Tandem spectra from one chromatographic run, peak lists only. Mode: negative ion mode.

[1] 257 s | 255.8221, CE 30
219.845 = 100

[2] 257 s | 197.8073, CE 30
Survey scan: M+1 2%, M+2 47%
162.838 = 100
197.807 = 78
160.841 = 35

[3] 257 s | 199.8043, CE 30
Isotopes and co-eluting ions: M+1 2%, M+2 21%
199.805 = 100
162.838 = 92
164.835 = 87

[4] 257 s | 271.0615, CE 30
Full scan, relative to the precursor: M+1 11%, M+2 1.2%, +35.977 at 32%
139.018 = 100
271.062 = 69

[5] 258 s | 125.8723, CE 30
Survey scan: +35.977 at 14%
125.872 = 100
68.355 = 9
51.718 = 8
94.200 = 7

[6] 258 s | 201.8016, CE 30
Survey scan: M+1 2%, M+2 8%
164.835 = 100
201.802 = 71
166.833 = 32

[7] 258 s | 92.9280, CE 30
92.928 = 100
65.998 = 5
53.915 = 4

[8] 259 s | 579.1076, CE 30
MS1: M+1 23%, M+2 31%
271.061 = 100
139.018 = 26
371.414 = 12
60.000 = 11
69.001 = 10
272.131 = 10

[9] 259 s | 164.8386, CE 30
164.836 = 100
164.869 = 1
164.803 = 1

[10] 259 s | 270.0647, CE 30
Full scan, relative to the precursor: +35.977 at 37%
138.021 = 100
270.064 = 73

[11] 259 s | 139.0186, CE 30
139.018 = 100
95.017 = 53
129.021 = 29
111.011 = 9

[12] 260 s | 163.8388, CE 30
163.839 = 100
127.869 = 6
125.873 = 4

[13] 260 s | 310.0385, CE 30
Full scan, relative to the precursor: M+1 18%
272.065 = 100
140.022 = 28
139.018 = 20
233.852 = 11
230.137 = 11
55.902 = 10
170.834 = 10

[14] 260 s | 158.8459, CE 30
158.846 = 100
92.995 = 3
68.996 = 1

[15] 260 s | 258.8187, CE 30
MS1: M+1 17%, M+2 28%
222.842 = 100
220.845 = 51
258.819 = 7

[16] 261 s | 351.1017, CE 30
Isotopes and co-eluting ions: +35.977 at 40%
209.978 = 100
267.005 = 66
290.986 = 55
248.178 = 51
57.980 = 46

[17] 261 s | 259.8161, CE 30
221.842 = 100
223.839 = 65
259.817 = 7

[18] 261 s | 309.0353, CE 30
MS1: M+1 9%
271.062 = 100
139.019 = 54
229.134 = 20
204.990 = 9
91.055 = 6
273.066 = 5

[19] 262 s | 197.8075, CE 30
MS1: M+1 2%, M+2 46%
162.838 = 100
197.807 = 81
160.841 = 38

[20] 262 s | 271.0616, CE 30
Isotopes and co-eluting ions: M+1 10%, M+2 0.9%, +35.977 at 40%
139.018 = 100
271.062 = 70

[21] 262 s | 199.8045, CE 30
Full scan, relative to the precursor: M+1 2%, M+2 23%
199.805 = 100
162.838 = 86
164.835 = 82

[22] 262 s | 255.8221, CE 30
219.845 = 100

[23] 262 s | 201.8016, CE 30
164.835 = 100
201.802 = 83
166.832 = 32

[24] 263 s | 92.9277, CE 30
92.928 = 100
65.014 = 10

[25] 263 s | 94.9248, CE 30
94.925 = 100
76.970 = 8
78.003 = 7

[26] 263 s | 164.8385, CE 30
164.836 = 100
164.869 = 1

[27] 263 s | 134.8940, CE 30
134.894 = 100
99.926 = 3
66.999 = 2
55.933 = 2

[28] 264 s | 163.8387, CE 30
163.839 = 100
127.869 = 3
125.873 = 2
120.066 = 2
53.991 = 2

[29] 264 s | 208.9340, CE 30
92.996 = 100
188.997 = 39
125.001 = 35
183.218 = 27

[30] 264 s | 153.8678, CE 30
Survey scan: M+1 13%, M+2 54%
153.868 = 100
136.150 = 2
56.050 = 2
52.994 = 2
64.958 = 2

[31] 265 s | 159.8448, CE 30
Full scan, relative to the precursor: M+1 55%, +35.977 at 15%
159.844 = 100
83.481 = 5
74.158 = 4
57.437 = 4
96.293 = 4
100.322 = 4
73.047 = 4

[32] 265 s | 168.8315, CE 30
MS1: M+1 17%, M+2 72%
168.833 = 100
134.865 = 8
128.995 = 5
124.883 = 4
149.002 = 4

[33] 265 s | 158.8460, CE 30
158.846 = 100
92.996 = 2
68.996 = 2
117.948 = 1
111.107 = 1
51.072 = 1

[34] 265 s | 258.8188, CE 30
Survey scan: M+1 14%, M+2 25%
222.842 = 100
220.845 = 51
154.992 = 5
258.817 = 5

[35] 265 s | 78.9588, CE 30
78.959 = 100
60.993 = 1
50.931 = 1
62.052 = 1
59.589 = 1

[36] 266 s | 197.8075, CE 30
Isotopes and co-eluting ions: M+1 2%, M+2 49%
162.838 = 100
197.808 = 74
160.841 = 38

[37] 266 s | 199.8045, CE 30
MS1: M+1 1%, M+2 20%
199.805 = 100
162.838 = 86
164.835 = 80

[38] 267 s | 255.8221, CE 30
219.845 = 100

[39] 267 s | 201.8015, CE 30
164.835 = 100
201.802 = 79
166.833 = 31

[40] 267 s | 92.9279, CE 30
92.928 = 100
65.014 = 6

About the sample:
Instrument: Thermo Q Exactive HF hybrid Orbitrap
Run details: run type: pooled QC; chromatography: HILIC; XBridge BEH Amide (100 x 2.1mm,2.5um); material: HEK cells
Title: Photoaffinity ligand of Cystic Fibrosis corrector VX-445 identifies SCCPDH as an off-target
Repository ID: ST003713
